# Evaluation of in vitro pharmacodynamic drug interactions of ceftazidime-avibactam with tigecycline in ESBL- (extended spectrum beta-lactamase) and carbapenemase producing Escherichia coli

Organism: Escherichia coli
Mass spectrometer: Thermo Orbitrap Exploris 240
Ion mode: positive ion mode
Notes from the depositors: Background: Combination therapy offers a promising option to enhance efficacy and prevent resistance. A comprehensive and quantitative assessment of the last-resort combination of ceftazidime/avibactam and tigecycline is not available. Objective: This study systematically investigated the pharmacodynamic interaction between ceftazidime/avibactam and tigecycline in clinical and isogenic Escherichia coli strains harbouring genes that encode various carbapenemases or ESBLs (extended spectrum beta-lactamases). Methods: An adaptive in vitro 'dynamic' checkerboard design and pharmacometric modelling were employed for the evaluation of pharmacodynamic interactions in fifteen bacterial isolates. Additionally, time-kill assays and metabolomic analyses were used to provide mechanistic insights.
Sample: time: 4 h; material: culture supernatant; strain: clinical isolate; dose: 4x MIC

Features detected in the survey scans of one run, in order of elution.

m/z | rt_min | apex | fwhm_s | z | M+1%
245.177 | 2.43 | 2.9e6 | 8 | - | -
506.305 | 2.43 | 1.9e6 | 12 | - | -
360.213 | 2.43 | 1.8e6 | 78 | - | -
245.197 | 2.43 | 1.8e6 | 19 | 1 | 29
544.334 | 2.43 | 1.4e6 | 13 | - | -
268.104 | 2.43 | 1.4e6 | 6 | - | -
621.323 | 2.43 | 1.0e6 | 8 | 1 | 37
525.376 | 2.43 | 9.6e5 | 6 | 1 | 40
576.396 | 2.43 | 8.8e5 | 18 | 1 | 32
658.400 | 2.43 | 8.0e5 | 15 | - | -
615.359 | 2.45 | 4.4e6 | 11 | 1 | 33
572.401 | 2.45 | 3.6e6 | 9 | 1 | 38
306.108 | 2.45 | 2.3e6 | 6 | 1 | 18
288.098 | 2.45 | 1.5e6 | 6 | - | -
550.286 | 2.45 | 1.4e6 | 6 | 1 | 35
489.364 | 2.45 | 1.2e6 | 10 | 1 | 43
87.100 | 2.45 | 8.6e5 | 6 | - | -
521.296 | 2.45 | 8.6e5 | 7 | 1 | 35
405.165 | 2.45 | 8.4e5 | 27 | - | -
562.380 | 2.45 | 7.1e5 | 24 | 1 | 47
231.158 | 2.45 | 7.0e5 | 39 | - | -
659.433 | 2.45 | 6.7e5 | 33 | 1 | 47
570.349 | 2.45 | 6.7e5 | 20 | - | -
99.092 | 2.46 | 6.9e6 | 4 | 1 | 7
376.223 | 2.46 | 3.5e6 | 11 | 1 | 20
61.297 | 2.46 | 1.2e6 | 20 | - | -
209.128 | 2.46 | 9.6e5 | 17 | - | -
323.139 | 2.46 | 9.4e5 | 7 | - | -
537.375 | 2.46 | 9.1e5 | 7 | - | -
426.307 | 2.46 | 5.9e5 | 7 | - | -
199.180 | 2.48 | 2.0e6 | 20 | 1 | 18
360.195 | 2.48 | 1.8e6 | 12 | - | -
358.208 | 2.48 | 1.5e6 | 7 | - | -
305.149 | 2.48 | 1.4e6 | 9 | 1 | 21
245.178 | 2.49 | 4.1e6 | 19 | - | -
246.183 | 2.49 | 3.6e6 | 20 | 1 | 10
560.401 | 2.49 | 1.9e6 | 24 | - | -
245.237 | 2.49 | 1.3e6 | 7 | - | -
245.133 | 2.49 | 1.2e6 | 12 | - | -
505.229 | 2.49 | 8.3e5 | 16 | - | -
657.396 | 2.51 | 1.6e6 | 17 | - | -
120.081 | 2.51 | 1.3e6 | 5 | - | -
245.199 | 2.51 | 1.0e6 | 20 | - | -
245.171 | 2.51 | 7.2e5 | 29 | - | -
132.102 | 2.53 | 7.0e6 | 8 | - | -
245.192 | 2.53 | 3.5e6 | 19 | - | -
118.122 | 2.53 | 1.8e6 | 8 | - | -
397.244 | 2.53 | 5.9e5 | 12 | - | -
90.055 | 2.54 | 3.0e6 | 109 | - | -
392.193 | 2.54 | 1.6e6 | 7 | - | -
574.417 | 2.54 | 1.4e6 | 14 | 1 | 37
89.042 | 2.54 | 8.6e5 | 8 | - | -
590.354 | 2.54 | 7.7e5 | 9 | - | -
561.405 | 2.54 | 6.9e5 | 20 | - | -
580.382 | 2.56 | 9.8e5 | 9 | 1 | 39
268.129 | 2.57 | 4.1e6 | 8 | 1 | 19
558.386 | 2.57 | 1.7e6 | 17 | - | -
231.178 | 2.57 | 9.5e5 | 3 | - | -
477.247 | 2.57 | 8.2e5 | 11 | - | -
435.257 | 2.57 | 6.7e5 | 8 | - | -
740.490 | 2.59 | 2.0e6 | 12 | 1 | 46
461.273 | 2.59 | 1.6e6 | 15 | 1 | 34
566.365 | 2.59 | 1.3e6 | 20 | 1 | 39
62.788 | 2.59 | 5.9e5 | 5 | - | -
851.559 | 2.59 | 5.8e5 | 8 | - | -
306.108 | 2.60 | 1.1e6 | 6 | - | -
258.144 | 2.60 | 9.9e5 | 16 | - | -
94.065 | 2.60 | 9.8e5 | 7 | - | -
502.323 | 2.60 | 6.4e5 | 12 | - | -
273.132 | 2.60 | 5.8e5 | 13 | - | -
287.160 | 2.62 | 2.4e6 | 26 | - | -
253.157 | 2.62 | 1.7e6 | 32 | - | -
87.100 | 2.63 | 1.1e6 | 10 | - | -
479.297 | 2.63 | 6.7e5 | 32 | - | -
366.179 | 2.65 | 1.1e6 | 16 | - | -
677.420 | 2.65 | 6.1e5 | 9 | - | -
578.365 | 2.66 | 4.3e6 | 19 | 1 | 27
766.506 | 2.66 | 2.6e6 | 14 | 1 | 49
557.373 | 2.66 | 1.0e6 | 14 | - | -
468.245 | 2.66 | 1.0e6 | 18 | - | -
169.133 | 2.66 | 9.1e5 | 14 | - | -
385.281 | 2.66 | 8.9e5 | 13 | - | -
498.328 | 2.66 | 8.0e5 | 11 | - | -
627.370 | 2.66 | 5.8e5 | 10 | - | -
132.102 | 2.68 | 6.7e6 | 13 | - | -
656.441 | 2.68 | 5.6e6 | 16 | - | -
293.113 | 2.68 | 3.3e6 | 18 | - | -
183.113 | 2.68 | 2.1e6 | 15 | - | -
715.422 | 2.68 | 1.1e6 | 20 | 1 | 41
253.154 | 2.68 | 7.2e5 | 30 | - | -
62.788 | 2.68 | 5.8e5 | 23 | - | -
229.118 | 2.70 | 6.6e6 | 14 | 1 | 15
457.229 | 2.70 | 2.9e6 | 14 | 1 | 23
259.111 | 2.70 | 8.5e5 | 8 | - | -
115.086 | 2.71 | 6.8e5 | 16 | - | -
251.095 | 2.71 | 6.2e5 | 32 | - | -
643.438 | 2.73 | 3.2e6 | 33 | 1 | 33
70.064 | 2.73 | 2.6e6 | 24 | - | -
120.081 | 2.73 | 1.5e6 | 6 | - | -
328.212 | 2.73 | 1.4e6 | 17 | - | -
657.443 | 2.73 | 1.0e6 | 14 | - | -
254.117 | 2.73 | 1.0e6 | 23 | - | -
653.386 | 2.73 | 7.5e5 | 19 | 1 | 40
300.155 | 2.74 | 2.0e6 | 18 | 1 | 20
328.207 | 2.74 | 7.4e5 | 25 | - | -
530.318 | 2.74 | 6.1e5 | 16 | 1 | 32
72.081 | 2.76 | 4.2e6 | 26 | - | -
326.171 | 2.76 | 1.7e6 | 19 | - | -
521.224 | 2.76 | 1.2e6 | 8 | 1 | 30
81.033 | 2.76 | 6.4e5 | 8 | - | -
245.149 | 2.77 | 1.5e6 | 22 | - | -
231.162 | 2.77 | 1.4e6 | 7 | - | -
166.072 | 2.77 | 1.3e6 | 8 | - | -
180.149 | 2.77 | 6.6e5 | 10 | - | -
163.123 | 2.77 | 5.8e5 | 7 | - | -
229.164 | 2.77 | 5.7e5 | 19 | - | -
229.147 | 2.79 | 1.0e6 | 30 | - | -
279.160 | 2.79 | 8.4e5 | 9 | - | -
599.328 | 2.79 | 6.6e5 | 19 | - | -
360.195 | 2.80 | 5.2e6 | 14 | 1 | 21
647.327 | 2.80 | 7.8e5 | 10 | 1 | 42
578.318 | 2.80 | 7.6e5 | 10 | 1 | 36
687.409 | 2.80 | 6.8e5 | 8 | - | -
61.040 | 2.82 | 2.4e6 | 7 | - | -
251.158 | 2.82 | 2.3e6 | 35 | - | -
325.175 | 2.82 | 1.8e6 | 20 | 1 | 21
539.318 | 2.82 | 1.3e6 | 17 | - | -
559.331 | 2.82 | 6.7e5 | 20 | - | -
210.112 | 2.82 | 6.0e5 | 12 | - | -
576.313 | 2.82 | 6.0e5 | 21 | 1 | 37
132.102 | 2.83 | 6.6e6 | 7 | - | -
749.407 | 2.83 | 7.8e5 | 9 | 1 | 56
280.167 | 2.83 | 7.1e5 | 8 | - | -
233.149 | 2.83 | 6.0e5 | 5 | - | -
594.385 | 2.83 | 5.9e5 | 8 | - | -
124.039 | 2.85 | 1.8e6 | 15 | - | -
251.161 | 2.85 | 1.8e6 | 9 | - | -
120.081 | 2.85 | 1.7e6 | 5 | - | -
251.163 | 2.85 | 7.7e5 | 12 | - | -
306.108 | 2.87 | 2.2e6 | 7 | 1 | 33
554.281 | 2.87 | 7.2e5 | 23 | - | -
156.113 | 2.88 | 1.3e6 | 8 | - | -
288.098 | 2.88 | 1.1e6 | 6 | - | -
272.139 | 2.88 | 8.5e5 | 9 | - | -
472.248 | 2.90 | 2.4e6 | 23 | 1 | 24
247.119 | 2.90 | 1.7e6 | 17 | 1 | 16
370.169 | 2.90 | 1.6e6 | 19 | 1 | 15
229.147 | 2.90 | 8.9e5 | 20 | - | -
558.328 | 2.91 | 2.1e6 | 20 | - | -
378.213 | 2.91 | 1.2e6 | 21 | - | -
721.387 | 2.93 | 1.6e6 | 20 | 1 | 53
741.428 | 2.93 | 9.3e5 | 8 | 1 | 43
164.070 | 2.93 | 6.3e5 | 10 | - | -
492.290 | 2.94 | 5.7e6 | 15 | - | -
701.407 | 2.94 | 1.3e6 | 23 | 1 | 43
408.249 | 2.96 | 6.3e6 | 12 | 1 | 23
229.148 | 2.96 | 1.0e6 | 15 | - | -
580.370 | 2.96 | 8.9e5 | 12 | - | -
265.145 | 2.96 | 7.0e5 | 7 | - | -
206.117 | 2.96 | 5.8e5 | 14 | - | -
644.376 | 2.97 | 1.8e6 | 8 | 1 | 46
267.162 | 2.97 | 9.5e5 | 10 | - | -
721.449 | 2.97 | 8.4e5 | 12 | 1 | 49
513.268 | 2.97 | 7.2e5 | 15 | - | -
240.102 | 2.99 | 6.3e6 | 12 | 1 | 17
114.066 | 2.99 | 5.8e6 | 6 | - | -
350.207 | 2.99 | 5.0e6 | 13 | 1 | 22
493.292 | 2.99 | 9.5e5 | 14 | - | -
362.211 | 2.99 | 8.7e5 | 13 | - | -
235.144 | 2.99 | 8.4e5 | 13 | - | -
265.164 | 2.99 | 7.3e5 | 8 | - | -
219.149 | 2.99 | 6.1e5 | 13 | - | -
493.227 | 2.99 | 5.8e5 | 25 | - | -
120.081 | 3.01 | 3.0e6 | 18 | - | -
622.380 | 3.01 | 1.6e6 | 13 | 1 | 47
735.391 | 3.01 | 1.1e6 | 11 | 1 | 38
209.128 | 3.01 | 8.7e5 | 20 | - | -
416.215 | 3.01 | 7.2e5 | 11 | - | -
358.143 | 3.01 | 6.7e5 | 19 | - | -
624.397 | 3.01 | 6.3e5 | 10 | 1 | 41
85.076 | 3.02 | 1.2e6 | 9 | - | -
245.128 | 3.02 | 1.1e6 | 12 | - | -
521.173 | 3.02 | 1.1e6 | 11 | 1 | 22
128.070 | 3.02 | 7.4e5 | 36 | - | -
261.090 | 3.04 | 4.1e6 | 19 | 1 | 11
445.302 | 3.04 | 2.5e6 | 13 | 1 | 23
699.391 | 3.04 | 8.6e5 | 21 | - | -
658.379 | 3.04 | 7.4e5 | 7 | - | -
719.433 | 3.04 | 6.2e5 | 15 | 1 | 41
285.134 | 3.05 | 4.4e6 | 17 | 1 | 14
189.102 | 3.05 | 7.9e5 | 9 | - | -
266.151 | 3.05 | 6.0e5 | 14 | - | -
607.380 | 3.08 | 8.0e5 | 23 | 1 | 46
525.270 | 3.10 | 2.5e6 | 15 | 1 | 31
342.213 | 3.11 | 1.4e6 | 15 | 1 | 19
229.147 | 3.11 | 1.3e6 | 22 | - | -
556.333 | 3.11 | 1.2e6 | 14 | 1 | 27
285.123 | 3.11 | 6.5e5 | 8 | - | -
287.171 | 3.13 | 4.1e6 | 9 | 1 | 13
396.195 | 3.13 | 1.9e6 | 11 | 1 | 25
231.158 | 3.13 | 8.8e5 | 16 | - | -
415.255 | 3.14 | 1.6e6 | 26 | - | -
429.282 | 3.14 | 1.1e6 | 13 | - | -
453.216 | 3.14 | 8.4e5 | 6 | - | -
227.125 | 3.14 | 6.0e5 | 10 | - | -
132.102 | 3.18 | 6.8e6 | 21 | - | -
357.165 | 3.21 | 1.0e6 | 14 | 1 | 16
619.344 | 3.21 | 9.4e5 | 18 | - | -
104.053 | 3.24 | 1.2e6 | 16 | - | -
487.312 | 3.25 | 1.2e6 | 19 | - | -
74.060 | 3.27 | 1.0e6 | 84 | - | -
106.050 | 3.28 | 1.1e6 | 60 | - | -
313.154 | 3.30 | 1.0e6 | 12 | 1 | 26
231.162 | 3.31 | 2.2e6 | 33 | - | -
185.128 | 3.31 | 1.4e6 | 17 | - | -
293.647 | 3.31 | 1.0e6 | 20 | 2 | 47
590.354 | 3.31 | 5.7e5 | 16 | - | -
556.370 | 3.33 | 2.7e6 | 19 | 1 | 37
346.233 | 3.33 | 1.7e6 | 24 | - | -
249.090 | 3.33 | 1.3e6 | 17 | - | -
229.147 | 3.33 | 1.3e6 | 21 | - | -
305.149 | 3.35 | 2.1e6 | 14 | - | -
229.148 | 3.36 | 1.3e6 | 24 | - | -
586.286 | 3.36 | 1.3e6 | 33 | - | -
641.422 | 3.36 | 7.8e5 | 21 | - | -
655.438 | 3.36 | 7.1e5 | 10 | 1 | 43
186.087 | 3.38 | 4.1e6 | 8 | 1 | 10
227.175 | 3.38 | 1.0e6 | 21 | - | -
266.044 | 3.38 | 8.0e5 | 9 | - | -
726.369 | 3.39 | 1.2e6 | 9 | 1 | 42
417.216 | 3.39 | 1.1e6 | 19 | 1 | 26
643.438 | 3.41 | 2.5e6 | 19 | 1 | 37
578.354 | 3.41 | 1.5e6 | 35 | - | -
413.275 | 3.42 | 3.0e6 | 23 | - | -
584.321 | 3.44 | 6.9e5 | 18 | 1 | 30
297.126 | 3.45 | 5.4e6 | 30 | 1 | 20
403.150 | 3.45 | 4.2e6 | 19 | - | -
213.160 | 3.45 | 2.8e6 | 39 | - | -
105.104 | 3.45 | 8.4e5 | 13 | - | -
185.165 | 3.47 | 3.1e6 | 18 | - | -
633.312 | 3.47 | 1.5e6 | 16 | 1 | 38
231.158 | 3.47 | 8.1e5 | 7 | - | -
414.279 | 3.47 | 7.2e5 | 23 | - | -
551.338 | 3.49 | 9.6e5 | 18 | - | -
460.263 | 3.49 | 8.6e5 | 46 | - | -
316.210 | 3.49 | 5.8e5 | 8 | - | -
104.109 | 3.50 | 1.7e6 | 12 | - | -
359.160 | 3.50 | 1.7e6 | 17 | - | -
104.111 | 3.50 | 6.4e5 | 8 | - | -
231.162 | 3.52 | 4.1e6 | 14 | - | -
619.474 | 3.52 | 7.0e5 | 7 | - | -
104.092 | 3.52 | 6.1e5 | 9 | - | -
259.165 | 3.53 | 1.2e6 | 16 | - | -
404.153 | 3.53 | 1.1e6 | 14 | - | -
542.390 | 3.53 | 9.9e5 | 6 | - | -
534.422 | 3.53 | 8.0e5 | 6 | - | -
316.235 | 3.53 | 7.5e5 | 14 | - | -
631.438 | 3.55 | 7.2e6 | 15 | 1 | 32
437.369 | 3.55 | 2.4e6 | 7 | 1 | 27
238.138 | 3.55 | 1.8e6 | 26 | - | -
317.220 | 3.55 | 9.6e5 | 14 | - | -
435.354 | 3.55 | 6.2e5 | 5 | - | -
207.207 | 3.55 | 6.1e5 | 8 | - | -
171.149 | 3.56 | 4.6e6 | 17 | - | -
550.334 | 3.56 | 3.8e6 | 16 | - | -
70.065 | 3.56 | 3.5e6 | 11 | - | -
459.260 | 3.56 | 3.2e6 | 48 | - | -
245.128 | 3.56 | 9.8e5 | 11 | - | -
138.091 | 3.56 | 9.2e5 | 8 | - | -
399.260 | 3.58 | 4.6e6 | 21 | 1 | 25
302.207 | 3.58 | 2.5e6 | 17 | 1 | 20
532.370 | 3.58 | 1.3e6 | 17 | - | -
364.186 | 3.58 | 8.1e5 | 8 | - | -
651.407 | 3.59 | 2.8e6 | 9 | 1 | 33
121.065 | 3.59 | 1.7e6 | 8 | - | -
557.401 | 3.59 | 1.4e6 | 20 | 1 | 29
281.098 | 3.59 | 9.0e5 | 11 | - | -
73.084 | 3.59 | 7.1e5 | 7 | - | -
298.212 | 3.59 | 6.0e5 | 20 | - | -
247.144 | 3.61 | 2.3e6 | 13 | 1 | 23
482.297 | 3.61 | 1.4e6 | 22 | - | -
566.354 | 3.62 | 3.3e6 | 14 | - | -
229.097 | 3.62 | 1.3e6 | 11 | - | -
497.242 | 3.62 | 1.2e6 | 13 | - | -
629.422 | 3.62 | 9.7e5 | 20 | 1 | 38
570.303 | 3.62 | 7.4e5 | 17 | - | -
231.180 | 3.64 | 2.4e6 | 23 | - | -
219.149 | 3.64 | 1.4e6 | 12 | - | -
231.184 | 3.64 | 1.2e6 | 9 | - | -
231.149 | 3.64 | 7.1e5 | 19 | - | -
185.165 | 3.66 | 4.2e6 | 20 | 1 | 13
72.079 | 3.66 | 3.6e6 | 11 | - | -
564.338 | 3.66 | 1.7e6 | 16 | - | -
585.407 | 3.66 | 1.1e6 | 12 | 1 | 43
358.173 | 3.66 | 9.6e5 | 8 | - | -
232.182 | 3.66 | 6.9e5 | 9 | - | -
273.144 | 3.66 | 6.8e5 | 58 | - | -
231.144 | 3.66 | 6.1e5 | 21 | - | -
567.358 | 3.67 | 9.9e5 | 13 | - | -
87.100 | 3.67 | 9.6e5 | 16 | - | -
231.162 | 3.69 | 7.2e6 | 13 | - | -
231.176 | 3.69 | 6.1e6 | 22 | - | -
270.184 | 3.69 | 2.4e6 | 12 | - | -
548.365 | 3.69 | 9.5e5 | 27 | - | -
462.246 | 3.69 | 8.3e5 | 22 | - | -
491.286 | 3.70 | 7.3e6 | 20 | - | -
338.205 | 3.70 | 1.9e6 | 21 | - | -
120.081 | 3.70 | 1.8e6 | 22 | - | -
264.146 | 3.70 | 5.8e5 | 7 | - | -
271.189 | 3.72 | 4.7e6 | 11 | 1 | 11
342.249 | 3.72 | 1.8e6 | 7 | - | -
354.179 | 3.72 | 1.5e6 | 16 | - | -
86.095 | 3.72 | 1.1e6 | 29 | - | -
228.416 | 3.72 | 1.1e6 | 21 | - | -
236.116 | 3.72 | 1.0e6 | 29 | - | -
279.133 | 3.72 | 8.3e5 | 17 | - | -
67.548 | 3.72 | 7.0e5 | 10 | - | -
112.087 | 3.73 | 3.1e6 | 9 | - | -
73.084 | 3.73 | 7.8e5 | 7 | - | -
760.470 | 3.73 | 6.5e5 | 16 | 1 | 61
313.357 | 3.73 | 5.8e5 | 12 | - | -
166.086 | 3.75 | 5.1e6 | 4 | - | -
492.289 | 3.75 | 2.1e6 | 22 | 1 | 20
229.147 | 3.75 | 1.4e6 | 9 | - | -
386.248 | 3.75 | 6.9e5 | 19 | - | -
232.167 | 3.77 | 6.6e6 | 25 | 1 | 10
270.182 | 3.77 | 2.5e6 | 13 | - | -
231.121 | 3.77 | 2.1e6 | 15 | - | -
200.128 | 3.77 | 1.2e6 | 13 | - | -
461.333 | 3.77 | 1.1e6 | 15 | - | -
231.187 | 3.77 | 9.3e5 | 19 | - | -
231.221 | 3.77 | 8.6e5 | 14 | - | -
270.131 | 3.77 | 6.3e5 | 12 | - | -
461.242 | 3.78 | 3.7e6 | 19 | - | -
723.391 | 3.78 | 1.4e6 | 13 | 1 | 39
562.380 | 3.78 | 1.0e6 | 17 | - | -
231.264 | 3.78 | 7.4e5 | 6 | - | -
272.199 | 3.80 | 9.4e5 | 4 | - | -
556.333 | 3.80 | 7.6e5 | 10 | - | -
639.419 | 3.81 | 7.4e5 | 11 | 1 | 38
259.129 | 3.83 | 9.0e5 | 17 | - | -
231.164 | 3.84 | 2.5e6 | 6 | - | -
385.244 | 3.86 | 3.5e6 | 18 | - | -
196.097 | 3.86 | 6.0e5 | 20 | - | -
221.092 | 3.87 | 4.7e6 | 19 | 1 | 13
493.229 | 3.87 | 1.9e6 | 20 | 1 | 27
627.407 | 3.87 | 1.8e6 | 9 | 1 | 40
435.176 | 3.87 | 6.6e5 | 23 | - | -
166.086 | 3.89 | 6.5e6 | 8 | - | -
221.103 | 3.89 | 1.1e6 | 21 | - | -
352.163 | 3.89 | 7.7e5 | 7 | - | -
131.118 | 3.94 | 2.9e6 | 16 | 1 | 10
350.174 | 3.94 | 1.7e6 | 34 | - | -
779.512 | 3.94 | 9.3e5 | 7 | 1 | 52
239.139 | 3.94 | 5.8e5 | 40 | - | -
270.184 | 3.94 | 5.8e5 | 7 | - | -
160.133 | 3.95 | 3.2e6 | 18 | 1 | 11
542.354 | 3.95 | 1.8e6 | 20 | - | -
271.176 | 3.95 | 1.2e6 | 17 | - | -
330.165 | 3.95 | 6.1e5 | 19 | - | -
426.202 | 3.97 | 1.8e6 | 25 | - | -
532.310 | 3.97 | 1.2e6 | 24 | - | -
229.146 | 3.98 | 3.1e6 | 17 | - | -
380.218 | 3.98 | 6.0e5 | 12 | - | -
132.104 | 4.00 | 7.2e5 | 10 | - | -
548.284 | 4.01 | 9.9e5 | 26 | - | -
288.191 | 4.01 | 6.2e5 | 15 | - | -
120.081 | 4.03 | 2.8e6 | 13 | - | -
442.266 | 4.03 | 1.5e6 | 19 | 1 | 25
348.195 | 4.03 | 1.1e6 | 14 | 1 | 28
454.266 | 4.03 | 8.3e5 | 16 | - | -
738.475 | 4.05 | 3.0e6 | 17 | 1 | 44
84.081 | 4.05 | 6.3e5 | 8 | - | -
327.210 | 4.06 | 3.6e6 | 35 | - | -
229.201 | 4.06 | 2.4e6 | 15 | - | -
576.341 | 4.06 | 1.7e6 | 9 | 1 | 26
213.123 | 4.06 | 1.4e6 | 29 | - | -
335.171 | 4.06 | 6.3e5 | 19 | - | -
229.147 | 4.08 | 4.8e6 | 11 | - | -
74.060 | 4.09 | 1.1e6 | 48 | - | -
120.081 | 4.12 | 3.2e6 | 4 | - | -
229.143 | 4.12 | 1.2e6 | 16 | - | -
570.349 | 4.12 | 8.4e5 | 14 | - | -
431.229 | 4.12 | 7.4e5 | 16 | - | -
229.170 | 4.14 | 1.3e6 | 6 | - | -
84.081 | 4.14 | 5.8e5 | 5 | - | -
229.146 | 4.15 | 7.2e6 | 19 | - | -
295.176 | 4.15 | 2.7e6 | 49 | 1 | 25
242.178 | 4.15 | 6.9e5 | 9 | - | -
392.192 | 4.15 | 6.7e5 | 7 | - | -
339.166 | 4.17 | 3.3e6 | 18 | - | -
355.150 | 4.17 | 2.5e6 | 26 | - | -
751.506 | 4.17 | 1.7e6 | 15 | 1 | 44
554.354 | 4.18 | 9.3e5 | 17 | - | -
611.374 | 4.18 | 5.8e5 | 6 | - | -
76.039 | 4.20 | 8.5e5 | 43 | - | -
244.193 | 4.20 | 7.9e5 | 11 | - | -
567.386 | 4.20 | 6.0e5 | 5 | - | -
635.412 | 4.22 | 4.9e6 | 15 | 1 | 37
583.297 | 4.22 | 1.3e6 | 16 | 1 | 37
